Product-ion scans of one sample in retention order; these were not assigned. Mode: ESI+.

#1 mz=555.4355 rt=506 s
121.102 (int. 12)
190.122 (int. 14)
236.128 (int. 49)
237.130 (int. 10)
252.122 (int. 13)
254.136 (int. 100)
272.151 (int. 11)
323.291 (int. 17)
341.298 (int. 11)
366.262 (int. 25)

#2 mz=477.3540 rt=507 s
98.986 (int. 7)
107.083 (int. 5)
133.089 (int. 5)
163.077 (int. 5)
178.098 (int. 5)
183.183 (int. 5)
337.098 (int. 5)
474.352 (int. 25)
475.352 (int. 9)
477.353 (int. 100)

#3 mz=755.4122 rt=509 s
119.085 (int. 11)
173.153 (int. 10)
365.133 (int. 100)
366.138 (int. 31)
367.145 (int. 9)
413.271 (int. 9)
721.510 (int. 7)
751.490 (int. 8)
752.081 (int. 9)
752.611 (int. 10)

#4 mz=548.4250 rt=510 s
117.090 (int. 19)
173.152 (int. 15)
272.187 (int. 14)
295.223 (int. 27)
539.912 (int. 100)
540.416 (int. 51)
540.913 (int. 15)
542.393 (int. 19)
542.896 (int. 19)
548.426 (int. 85)

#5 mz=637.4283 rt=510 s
223.142 (int. 13)
269.151 (int. 8)
292.157 (int. 9)
325.192 (int. 10)
335.191 (int. 11)
481.381 (int. 10)
577.453 (int. 14)
580.424 (int. 7)
601.593 (int. 8)
637.429 (int. 100)

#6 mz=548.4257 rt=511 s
115.110 (int. 22)
173.152 (int. 44)
269.719 (int. 26)
277.216 (int. 21)
295.226 (int. 24)
539.914 (int. 85)
540.413 (int. 44)
540.914 (int. 23)
542.390 (int. 23)
548.425 (int. 100)

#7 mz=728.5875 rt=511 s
227.125 (int. 12)
337.103 (int. 66)
338.112 (int. 12)
453.247 (int. 30)
454.252 (int. 20)
483.361 (int. 14)
521.380 (int. 16)
568.491 (int. 12)
711.564 (int. 19)
728.587 (int. 100)

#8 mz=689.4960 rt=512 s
119.086 (int. 5)
141.113 (int. 6)
163.077 (int. 5)
177.090 (int. 10)
669.543 (int. 4)
685.567 (int. 7)
686.506 (int. 5)
686.561 (int. 6)
687.454 (int. 14)
689.497 (int. 100)

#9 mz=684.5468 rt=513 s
125.095 (int. 15)
295.225 (int. 14)
351.250 (int. 17)
355.282 (int. 39)
539.395 (int. 17)
632.500 (int. 14)
667.528 (int. 25)
668.534 (int. 17)
681.576 (int. 14)
684.557 (int. 100)

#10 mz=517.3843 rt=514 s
94.081 (int. 8)
105.030 (int. 12)
123.043 (int. 13)
177.088 (int. 27)
233.116 (int. 17)
261.144 (int. 17)
377.194 (int. 23)
456.363 (int. 8)
515.369 (int. 24)
517.380 (int. 100)

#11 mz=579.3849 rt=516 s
141.110 (int. 13)
183.104 (int. 10)
227.195 (int. 12)
265.085 (int. 11)
299.223 (int. 11)
341.259 (int. 11)
563.411 (int. 17)
576.303 (int. 9)
577.390 (int. 13)
579.384 (int. 100)

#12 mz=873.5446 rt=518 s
423.197 (int. 36)
424.203 (int. 11)
495.257 (int. 42)
513.265 (int. 20)
514.266 (int. 12)
533.383 (int. 22)
534.387 (int. 11)
733.385 (int. 27)
871.513 (int. 16)
873.544 (int. 100)

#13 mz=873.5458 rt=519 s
365.138 (int. 12)
423.192 (int. 19)
495.255 (int. 25)
496.251 (int. 11)
513.264 (int. 31)
535.390 (int. 9)
593.227 (int. 10)
733.379 (int. 10)
852.555 (int. 8)
873.549 (int. 100)

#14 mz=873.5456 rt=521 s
201.110 (int. 19)
423.199 (int. 19)
441.201 (int. 13)
495.253 (int. 45)
496.253 (int. 19)
513.268 (int. 26)
533.383 (int. 13)
710.655 (int. 12)
733.389 (int. 16)
873.544 (int. 100)

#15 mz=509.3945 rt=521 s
105.032 (int. 17)
129.052 (int. 13)
177.089 (int. 100)
178.092 (int. 19)
239.139 (int. 25)
243.097 (int. 40)
369.239 (int. 37)
370.240 (int. 13)
379.294 (int. 15)
509.397 (int. 44)

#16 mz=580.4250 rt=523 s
115.110 (int. 23)
173.150 (int. 21)
231.197 (int. 21)
568.933 (int. 34)
569.429 (int. 62)
571.406 (int. 30)
577.447 (int. 60)
577.948 (int. 100)
578.446 (int. 49)
580.425 (int. 94)

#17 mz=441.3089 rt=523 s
133.086 (int. 9)
159.020 (int. 7)
167.101 (int. 7)
174.954 (int. 6)
175.014 (int. 100)
176.018 (int. 9)
193.023 (int. 18)
301.155 (int. 8)
315.166 (int. 7)
421.362 (int. 11)

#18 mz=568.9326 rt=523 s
115.111 (int. 12)
117.090 (int. 10)
129.054 (int. 11)
201.110 (int. 22)
298.747 (int. 9)
313.235 (int. 100)
314.238 (int. 23)
330.236 (int. 8)
459.296 (int. 10)
568.936 (int. 34)

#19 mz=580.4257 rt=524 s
173.152 (int. 38)
231.194 (int. 21)
568.935 (int. 23)
569.438 (int. 39)
571.414 (int. 31)
571.913 (int. 28)
577.445 (int. 58)
577.948 (int. 63)
578.448 (int. 47)
580.425 (int. 100)

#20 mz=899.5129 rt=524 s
105.033 (int. 11)
177.089 (int. 8)
283.259 (int. 6)
355.281 (int. 6)
377.192 (int. 5)
523.323 (int. 7)
545.228 (int. 5)
600.281 (int. 5)
896.682 (int. 5)
899.510 (int. 100)

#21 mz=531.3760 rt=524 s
141.111 (int. 5)
153.089 (int. 5)
171.095 (int. 6)
209.114 (int. 5)
211.128 (int. 6)
331.164 (int. 5)
493.390 (int. 6)
515.492 (int. 6)
529.357 (int. 5)
531.377 (int. 100)

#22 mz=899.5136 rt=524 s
105.034 (int. 4)
177.089 (int. 8)
283.264 (int. 5)
545.234 (int. 6)
546.233 (int. 6)
577.357 (int. 4)
777.471 (int. 6)
896.561 (int. 7)
897.738 (int. 4)
899.511 (int. 100)

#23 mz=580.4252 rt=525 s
173.152 (int. 27)
568.930 (int. 21)
569.434 (int. 31)
571.417 (int. 22)
571.910 (int. 22)
577.409 (int. 36)
577.448 (int. 52)
577.948 (int. 55)
578.447 (int. 45)
580.426 (int. 100)

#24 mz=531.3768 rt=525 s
141.124 (int. 5)
171.095 (int. 9)
185.121 (int. 7)
243.161 (int. 6)
295.233 (int. 5)
338.341 (int. 5)
356.069 (int. 6)
391.215 (int. 11)
474.462 (int. 5)
531.377 (int. 100)

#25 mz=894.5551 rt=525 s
105.033 (int. 31)
111.043 (int. 28)
129.056 (int. 26)
175.019 (int. 25)
177.087 (int. 100)
178.091 (int. 25)
283.264 (int. 21)
355.283 (int. 59)
356.291 (int. 21)
894.556 (int. 81)

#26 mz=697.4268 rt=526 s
105.034 (int. 14)
113.058 (int. 6)
177.089 (int. 16)
295.197 (int. 6)
307.268 (int. 6)
316.206 (int. 6)
421.387 (int. 6)
663.499 (int. 8)
695.459 (int. 6)
697.427 (int. 100)

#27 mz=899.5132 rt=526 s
177.087 (int. 6)
178.091 (int. 5)
201.109 (int. 5)
283.265 (int. 14)
523.326 (int. 5)
777.467 (int. 5)
895.554 (int. 6)
896.579 (int. 6)
897.739 (int. 5)
899.510 (int. 100)

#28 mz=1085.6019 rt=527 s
177.089 (int. 8)
545.233 (int. 4)
709.410 (int. 5)
745.345 (int. 4)
746.344 (int. 3)
763.468 (int. 5)
799.385 (int. 5)
945.447 (int. 5)
1082.652 (int. 5)
1085.604 (int. 100)

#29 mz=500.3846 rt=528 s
141.164 (int. 6)
175.014 (int. 100)
176.016 (int. 17)
191.141 (int. 5)
193.025 (int. 5)
299.253 (int. 5)
315.169 (int. 29)
316.172 (int. 5)
455.328 (int. 11)
456.336 (int. 6)

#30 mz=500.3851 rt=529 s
175.014 (int. 100)
176.018 (int. 8)
177.018 (int. 8)
193.024 (int. 4)
251.044 (int. 4)
315.169 (int. 31)
316.173 (int. 8)
455.325 (int. 17)
456.331 (int. 7)
461.315 (int. 4)

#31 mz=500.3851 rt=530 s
175.014 (int. 100)
176.017 (int. 7)
193.025 (int. 4)
199.159 (int. 2)
209.155 (int. 2)
315.170 (int. 35)
316.174 (int. 7)
377.189 (int. 2)
455.325 (int. 22)
456.332 (int. 5)

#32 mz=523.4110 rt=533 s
98.982 (int. 25)
125.001 (int. 16)
235.171 (int. 12)
243.097 (int. 84)
383.252 (int. 100)
384.256 (int. 23)
479.311 (int. 27)
521.208 (int. 43)
521.411 (int. 15)
523.412 (int. 83)

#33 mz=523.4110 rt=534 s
98.982 (int. 26)
124.999 (int. 14)
145.120 (int. 30)
235.173 (int. 12)
243.100 (int. 90)
244.100 (int. 9)
383.254 (int. 100)
384.257 (int. 33)
521.214 (int. 49)
523.410 (int. 86)

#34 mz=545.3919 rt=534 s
95.089 (int. 5)
167.103 (int. 5)
175.012 (int. 7)
185.115 (int. 10)
265.080 (int. 16)
405.233 (int. 7)
477.314 (int. 9)
478.316 (int. 6)
509.410 (int. 5)
545.393 (int. 100)

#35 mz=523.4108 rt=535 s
98.982 (int. 6)
145.119 (int. 15)
187.034 (int. 6)
235.168 (int. 7)
243.097 (int. 72)
244.102 (int. 10)
383.253 (int. 100)
384.257 (int. 23)
521.208 (int. 19)
523.409 (int. 78)

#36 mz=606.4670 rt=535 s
115.109 (int. 10)
117.089 (int. 6)
173.151 (int. 13)
243.174 (int. 7)
269.716 (int. 6)
597.954 (int. 32)
598.453 (int. 22)
598.956 (int. 8)
600.429 (int. 8)
606.466 (int. 100)

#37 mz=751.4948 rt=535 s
111.044 (int. 6)
295.146 (int. 4)
311.291 (int. 13)
337.101 (int. 22)
365.129 (int. 7)
441.203 (int. 5)
731.507 (int. 4)
749.446 (int. 6)
749.690 (int. 5)
751.495 (int. 100)

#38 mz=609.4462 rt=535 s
115.111 (int. 11)
173.153 (int. 19)
597.952 (int. 20)
598.456 (int. 18)
598.953 (int. 10)
606.467 (int. 55)
606.967 (int. 77)
607.414 (int. 50)
607.467 (int. 42)
609.445 (int. 100)

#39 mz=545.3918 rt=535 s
91.055 (int. 3)
120.963 (int. 6)
123.043 (int. 3)
185.113 (int. 11)
186.114 (int. 7)
264.160 (int. 4)
265.080 (int. 5)
405.232 (int. 6)
405.317 (int. 3)
545.392 (int. 100)

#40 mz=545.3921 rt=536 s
96.090 (int. 2)
171.102 (int. 2)
185.082 (int. 2)
185.113 (int. 7)
265.080 (int. 11)
405.234 (int. 4)
477.309 (int. 3)
508.396 (int. 3)
511.442 (int. 2)
545.393 (int. 100)

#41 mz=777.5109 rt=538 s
111.043 (int. 6)
173.151 (int. 8)
243.171 (int. 5)
270.224 (int. 5)
337.311 (int. 6)
441.209 (int. 5)
772.066 (int. 6)
774.558 (int. 5)
775.582 (int. 5)
777.510 (int. 100)

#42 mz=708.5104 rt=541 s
327.075 (int. 6)
365.134 (int. 100)
366.138 (int. 36)
383.138 (int. 20)
439.205 (int. 19)
440.203 (int. 6)
495.266 (int. 7)
663.450 (int. 29)
664.458 (int. 12)
708.509 (int. 28)

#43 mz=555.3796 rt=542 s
105.033 (int. 18)
123.043 (int. 9)
169.087 (int. 4)
177.089 (int. 100)
178.092 (int. 14)
193.117 (int. 6)
261.185 (int. 4)
282.181 (int. 4)
411.339 (int. 3)
553.382 (int. 4)

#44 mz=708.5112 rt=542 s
327.078 (int. 7)
365.135 (int. 100)
366.136 (int. 27)
367.139 (int. 7)
383.138 (int. 14)
439.201 (int. 22)
495.264 (int. 19)
663.453 (int. 26)
664.455 (int. 8)
708.504 (int. 14)

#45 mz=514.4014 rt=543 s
109.061 (int. 17)
175.014 (int. 100)
177.090 (int. 51)
178.089 (int. 18)
181.049 (int. 16)
182.053 (int. 18)
255.122 (int. 54)
315.174 (int. 28)
329.184 (int. 17)
469.339 (int. 28)

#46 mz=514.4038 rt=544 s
105.033 (int. 15)
109.062 (int. 15)
175.015 (int. 100)
176.015 (int. 16)
177.089 (int. 55)
181.047 (int. 46)
199.059 (int. 16)
255.122 (int. 59)
315.171 (int. 28)
469.342 (int. 29)

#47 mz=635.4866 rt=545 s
115.109 (int. 9)
117.089 (int. 8)
173.154 (int. 13)
283.263 (int. 14)
626.968 (int. 27)
627.478 (int. 17)
627.983 (int. 7)
632.584 (int. 9)
633.475 (int. 9)
635.484 (int. 100)

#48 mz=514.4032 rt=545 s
109.064 (int. 23)
153.054 (int. 19)
175.014 (int. 100)
177.089 (int. 33)
181.048 (int. 30)
199.059 (int. 75)
255.120 (int. 79)
256.127 (int. 25)
315.173 (int. 28)
469.340 (int. 47)

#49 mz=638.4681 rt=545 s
115.110 (int. 13)
173.153 (int. 23)
626.971 (int. 18)
627.472 (int. 11)
629.448 (int. 11)
629.953 (int. 8)
635.489 (int. 90)
635.989 (int. 54)
636.491 (int. 47)
638.467 (int. 100)

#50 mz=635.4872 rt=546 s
115.110 (int. 6)
173.151 (int. 10)
283.262 (int. 16)
626.975 (int. 15)
627.477 (int. 22)
629.444 (int. 6)
629.957 (int. 8)
632.581 (int. 7)
633.583 (int. 6)
635.487 (int. 100)

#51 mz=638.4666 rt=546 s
115.111 (int. 10)
117.088 (int. 7)
173.153 (int. 23)
233.171 (int. 7)
626.977 (int. 16)
627.472 (int. 16)
635.485 (int. 97)
635.988 (int. 76)
636.488 (int. 49)
638.468 (int. 100)

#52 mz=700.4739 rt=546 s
307.263 (int. 10)
309.277 (int. 78)
310.283 (int. 15)
320.141 (int. 13)
381.276 (int. 10)
445.257 (int. 10)
528.329 (int. 12)
697.553 (int. 16)
698.507 (int. 10)
700.476 (int. 100)

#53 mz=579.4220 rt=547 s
105.036 (int. 7)
111.042 (int. 6)
177.095 (int. 6)
295.188 (int. 6)
339.346 (int. 6)
537.429 (int. 8)
538.437 (int. 7)
544.504 (int. 6)
577.370 (int. 22)
579.425 (int. 100)

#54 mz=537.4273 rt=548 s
106.042 (int. 10)
145.119 (int. 16)
181.123 (int. 18)
239.165 (int. 23)
243.098 (int. 62)
383.256 (int. 30)
384.255 (int. 13)
397.269 (int. 34)
398.275 (int. 29)
537.426 (int. 100)

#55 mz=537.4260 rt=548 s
145.121 (int. 32)
181.118 (int. 19)
203.144 (int. 18)
221.149 (int. 28)
239.161 (int. 29)
243.100 (int. 45)
383.252 (int. 29)
384.259 (int. 20)
397.262 (int. 19)
537.427 (int. 100)

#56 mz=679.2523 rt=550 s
119.085 (int. 5)
283.262 (int. 18)
337.102 (int. 47)
338.108 (int. 9)
365.134 (int. 100)
366.137 (int. 22)
367.142 (int. 8)
676.605 (int. 13)
677.491 (int. 6)
677.611 (int. 10)

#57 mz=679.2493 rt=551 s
283.261 (int. 20)
284.264 (int. 8)
337.102 (int. 56)
338.108 (int. 13)
365.134 (int. 100)
366.138 (int. 29)
367.131 (int. 6)
676.443 (int. 5)
676.602 (int. 14)
677.601 (int. 10)

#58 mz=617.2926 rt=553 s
105.031 (int. 6)
105.066 (int. 5)
173.149 (int. 5)
261.109 (int. 5)
309.278 (int. 5)
327.252 (int. 6)
337.097 (int. 5)
415.344 (int. 6)
601.482 (int. 5)
617.291 (int. 100)

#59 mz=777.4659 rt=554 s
177.089 (int. 8)
377.198 (int. 7)
378.194 (int. 6)
379.188 (int. 7)
399.173 (int. 7)
417.187 (int. 16)
497.162 (int. 7)
773.514 (int. 5)
775.569 (int. 10)
777.469 (int. 100)

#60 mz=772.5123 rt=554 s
105.034 (int. 31)
111.043 (int. 16)
177.090 (int. 65)
309.277 (int. 12)
377.194 (int. 100)
378.199 (int. 40)
417.184 (int. 17)
755.487 (int. 56)
756.493 (int. 28)
757.493 (int. 16)

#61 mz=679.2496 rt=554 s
283.262 (int. 30)
284.265 (int. 15)
337.104 (int. 55)
338.105 (int. 17)
363.247 (int. 10)
365.135 (int. 100)
366.138 (int. 26)
676.605 (int. 18)
677.500 (int. 11)
677.612 (int. 9)

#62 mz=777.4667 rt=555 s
175.013 (int. 6)
177.088 (int. 10)
378.196 (int. 8)
399.174 (int. 11)
400.186 (int. 6)
417.187 (int. 12)
418.192 (int. 7)
497.154 (int. 6)
775.573 (int. 6)
777.464 (int. 100)

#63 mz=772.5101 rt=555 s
105.032 (int. 31)
111.043 (int. 18)
177.090 (int. 58)
377.195 (int. 100)
378.196 (int. 18)
399.177 (int. 13)
417.189 (int. 24)
755.487 (int. 80)
756.493 (int. 28)
769.612 (int. 17)

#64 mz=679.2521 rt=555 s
241.212 (int. 5)
283.262 (int. 29)
284.262 (int. 9)
337.103 (int. 40)
338.104 (int. 9)
365.135 (int. 100)
366.136 (int. 31)
439.206 (int. 5)
676.608 (int. 17)
677.520 (int. 6)

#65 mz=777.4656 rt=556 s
105.032 (int. 9)
177.091 (int. 15)
255.230 (int. 6)
377.196 (int. 6)
378.197 (int. 6)
399.174 (int. 10)
417.186 (int. 27)
774.539 (int. 6)
775.571 (int. 11)
777.465 (int. 100)

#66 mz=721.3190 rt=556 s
199.119 (int. 8)
234.171 (int. 12)
255.229 (int. 10)
262.250 (int. 9)
283.259 (int. 68)
284.263 (int. 16)
443.338 (int. 9)
718.539 (int. 11)
719.498 (int. 16)
721.321 (int. 100)

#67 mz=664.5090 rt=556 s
231.192 (int. 10)
246.134 (int. 9)
365.138 (int. 12)
655.991 (int. 23)
656.494 (int. 22)
658.472 (int. 11)
661.469 (int. 15)
661.516 (int. 11)
662.486 (int. 9)
664.506 (int. 100)

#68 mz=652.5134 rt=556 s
209.119 (int. 15)
297.165 (int. 14)
337.102 (int. 100)
338.108 (int. 21)
339.109 (int. 17)
361.230 (int. 34)
362.239 (int. 21)
379.245 (int. 21)
411.356 (int. 32)
652.519 (int. 33)

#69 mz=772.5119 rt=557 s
105.032 (int. 38)
177.090 (int. 49)
377.194 (int. 100)
378.198 (int. 35)
417.190 (int. 18)
615.323 (int. 15)
755.484 (int. 87)
756.484 (int. 29)
757.506 (int. 16)
769.600 (int. 15)

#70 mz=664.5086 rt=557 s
115.112 (int. 6)
173.153 (int. 10)
174.159 (int. 5)
231.191 (int. 5)
311.290 (int. 6)
337.105 (int. 4)
655.993 (int. 5)
656.501 (int. 8)
661.466 (int. 11)
664.510 (int. 100)

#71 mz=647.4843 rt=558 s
135.117 (int. 12)
173.164 (int. 12)
309.273 (int. 14)
337.104 (int. 100)
338.101 (int. 21)
379.246 (int. 12)
395.364 (int. 12)
645.469 (int. 21)
645.593 (int. 13)
647.487 (int. 83)

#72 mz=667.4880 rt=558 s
115.111 (int. 15)
117.089 (int. 11)
173.152 (int. 14)
655.996 (int. 26)
656.503 (int. 9)
658.981 (int. 10)
664.509 (int. 99)
665.012 (int. 100)
665.514 (int. 51)
667.490 (int. 91)

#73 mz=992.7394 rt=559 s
105.070 (int. 17)
119.083 (int. 16)
139.113 (int. 12)
278.221 (int. 10)
335.215 (int. 24)
527.356 (int. 14)
646.495 (int. 13)
685.464 (int. 85)
686.473 (int. 18)
992.747 (int. 100)

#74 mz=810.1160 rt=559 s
115.111 (int. 23)
117.090 (int. 11)
173.154 (int. 24)
283.262 (int. 57)
284.264 (int. 13)
337.100 (int. 14)
365.133 (int. 16)
499.332 (int. 17)
807.586 (int. 13)
810.114 (int. 100)

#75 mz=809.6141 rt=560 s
173.154 (int. 20)
231.192 (int. 12)
283.262 (int. 64)
284.270 (int. 14)
365.136 (int. 13)
429.284 (int. 9)
499.336 (int. 22)
806.595 (int. 10)
807.584 (int. 10)
809.613 (int. 100)

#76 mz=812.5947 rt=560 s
115.111 (int. 22)
173.151 (int. 25)
283.261 (int. 35)
365.134 (int. 25)
499.343 (int. 16)
808.687 (int. 15)
809.614 (int. 61)
810.115 (int. 82)
810.618 (int. 61)
812.597 (int. 100)

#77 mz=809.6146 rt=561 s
115.110 (int. 9)
117.088 (int. 16)
173.152 (int. 21)
195.100 (int. 9)
283.262 (int. 81)
284.267 (int. 17)
365.136 (int. 13)
429.279 (int. 10)
807.598 (int. 19)
809.614 (int. 100)

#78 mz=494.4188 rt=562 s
99.042 (int. 19)
105.069 (int. 10)
133.100 (int. 33)
134.103 (int. 11)
147.115 (int. 7)
163.076 (int. 17)
175.110 (int. 24)
193.121 (int. 100)
194.122 (int. 11)
297.280 (int. 10)

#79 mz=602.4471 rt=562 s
91.053 (int. 5)
107.047 (int. 6)
158.104 (int. 5)
317.170 (int. 8)
365.137 (int. 6)
411.361 (int. 100)
412.364 (int. 64)
413.369 (int. 8)
585.442 (int. 5)
602.447 (int. 17)

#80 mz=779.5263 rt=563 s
177.087 (int. 8)
255.232 (int. 12)
297.279 (int. 8)
337.107 (int. 14)
339.326 (int. 8)
441.212 (int. 9)
776.585 (int. 9)
777.476 (int. 14)
777.609 (int. 8)
779.526 (int. 100)

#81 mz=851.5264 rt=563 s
149.133 (int. 9)
192.151 (int. 10)
229.136 (int. 11)
253.101 (int. 10)
283.261 (int. 55)
284.264 (int. 22)
508.390 (int. 10)
848.630 (int. 15)
849.565 (int. 19)
851.524 (int. 100)

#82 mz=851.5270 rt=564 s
233.165 (int. 6)
283.260 (int. 20)
298.735 (int. 8)
337.100 (int. 6)
366.138 (int. 8)
511.357 (int. 6)
847.599 (int. 6)
848.670 (int. 10)
849.568 (int. 21)
851.530 (int. 100)

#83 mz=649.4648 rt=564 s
251.182 (int. 8)
275.129 (int. 9)
295.181 (int. 9)
307.145 (int. 11)
337.104 (int. 100)
338.107 (int. 22)
646.513 (int. 17)
647.422 (int. 8)
647.474 (int. 13)
649.468 (int. 81)

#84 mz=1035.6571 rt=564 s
179.110 (int. 7)
301.211 (int. 6)
327.250 (int. 7)
509.309 (int. 7)
563.354 (int. 13)
709.407 (int. 13)
764.454 (int. 9)
1031.742 (int. 8)
1032.737 (int. 8)
1035.662 (int. 100)

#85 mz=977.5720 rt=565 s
175.010 (int. 10)
177.088 (int. 30)
527.227 (int. 30)
599.283 (int. 33)
600.290 (int. 12)
617.291 (int. 44)
618.300 (int. 12)
697.261 (int. 9)
974.690 (int. 9)
977.571 (int. 100)

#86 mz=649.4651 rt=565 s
139.114 (int. 8)
159.125 (int. 7)
173.150 (int. 21)
297.274 (int. 8)
337.101 (int. 100)
338.109 (int. 22)
355.286 (int. 10)
361.234 (int. 7)
646.481 (int. 7)
649.468 (int. 36)

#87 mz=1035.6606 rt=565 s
111.038 (int. 5)
130.053 (int. 5)
563.348 (int. 7)
659.536 (int. 5)
709.415 (int. 6)
763.444 (int. 5)
909.518 (int. 10)
910.513 (int. 6)
911.523 (int. 5)
1035.658 (int. 100)

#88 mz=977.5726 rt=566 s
105.033 (int. 9)
527.225 (int. 13)
599.284 (int. 31)
600.279 (int. 15)
617.296 (int. 28)
618.294 (int. 24)
837.412 (int. 13)
956.600 (int. 10)
975.716 (int. 11)
977.572 (int. 100)

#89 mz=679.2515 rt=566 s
109.064 (int. 5)
233.180 (int. 5)
283.261 (int. 7)
337.104 (int. 55)
338.108 (int. 13)
339.118 (int. 6)
365.134 (int. 100)
366.138 (int. 38)
676.609 (int. 6)
677.623 (int. 6)

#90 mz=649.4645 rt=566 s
183.114 (int. 8)
309.272 (int. 13)
337.103 (int. 84)
338.106 (int. 12)
342.275 (int. 9)
361.236 (int. 13)
365.132 (int. 11)
379.246 (int. 33)
647.486 (int. 9)
649.466 (int. 100)

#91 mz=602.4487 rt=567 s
183.098 (int. 25)
261.110 (int. 26)
295.254 (int. 19)
317.171 (int. 73)
318.174 (int. 21)
365.136 (int. 39)
397.382 (int. 19)
599.431 (int. 26)
600.457 (int. 25)
602.448 (int. 100)

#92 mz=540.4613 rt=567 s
99.042 (int. 7)
101.059 (int. 6)
113.056 (int. 6)
129.053 (int. 7)
133.101 (int. 9)
147.123 (int. 6)
175.111 (int. 13)
193.119 (int. 25)
211.132 (int. 100)
212.133 (int. 12)

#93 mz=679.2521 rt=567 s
147.112 (int. 6)
283.260 (int. 7)
337.104 (int. 62)
338.104 (int. 19)
365.133 (int. 100)
366.136 (int. 30)
367.141 (int. 8)
675.515 (int. 9)
676.521 (int. 9)
676.605 (int. 8)

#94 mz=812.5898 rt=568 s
117.090 (int. 15)
173.152 (int. 11)
283.261 (int. 21)
284.265 (int. 15)
801.590 (int. 9)
809.615 (int. 85)
809.692 (int. 13)
810.115 (int. 61)
810.619 (int. 43)
812.593 (int. 100)

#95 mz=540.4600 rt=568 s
113.058 (int. 10)
133.098 (int. 11)
175.110 (int. 16)
193.120 (int. 33)
211.132 (int. 100)
212.133 (int. 26)
254.243 (int. 12)
255.247 (int. 10)
537.528 (int. 11)
538.536 (int. 12)

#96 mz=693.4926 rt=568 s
115.112 (int. 25)
117.089 (int. 28)
173.153 (int. 39)
214.151 (int. 24)
233.167 (int. 29)
243.173 (int. 23)
255.231 (int. 26)
330.237 (int. 23)
685.521 (int. 28)
693.489 (int. 100)

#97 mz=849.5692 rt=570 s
141.116 (int. 10)
283.259 (int. 26)
509.309 (int. 11)
510.326 (int. 9)
723.433 (int. 10)
845.616 (int. 9)
846.575 (int. 7)
847.559 (int. 8)
847.584 (int. 8)
849.566 (int. 100)

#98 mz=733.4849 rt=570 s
117.089 (int. 9)
221.079 (int. 9)
233.079 (int. 15)
255.230 (int. 18)
309.273 (int. 22)
411.364 (int. 12)
481.342 (int. 11)
730.518 (int. 12)
731.541 (int. 23)
733.481 (int. 100)

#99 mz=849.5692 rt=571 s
283.262 (int. 23)
309.213 (int. 5)
509.300 (int. 7)
510.299 (int. 5)
533.411 (int. 5)
577.366 (int. 6)
583.276 (int. 4)
723.440 (int. 11)
846.622 (int. 9)
849.569 (int. 100)

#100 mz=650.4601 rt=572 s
123.042 (int. 12)
177.089 (int. 64)
178.091 (int. 15)
255.231 (int. 11)
311.292 (int. 64)
312.297 (int. 15)
337.103 (int. 100)
338.109 (int. 16)
511.393 (int. 16)
650.462 (int. 25)

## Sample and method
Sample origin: Homo sapiens
Instrument: maXis
Run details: material: skin swab
Project: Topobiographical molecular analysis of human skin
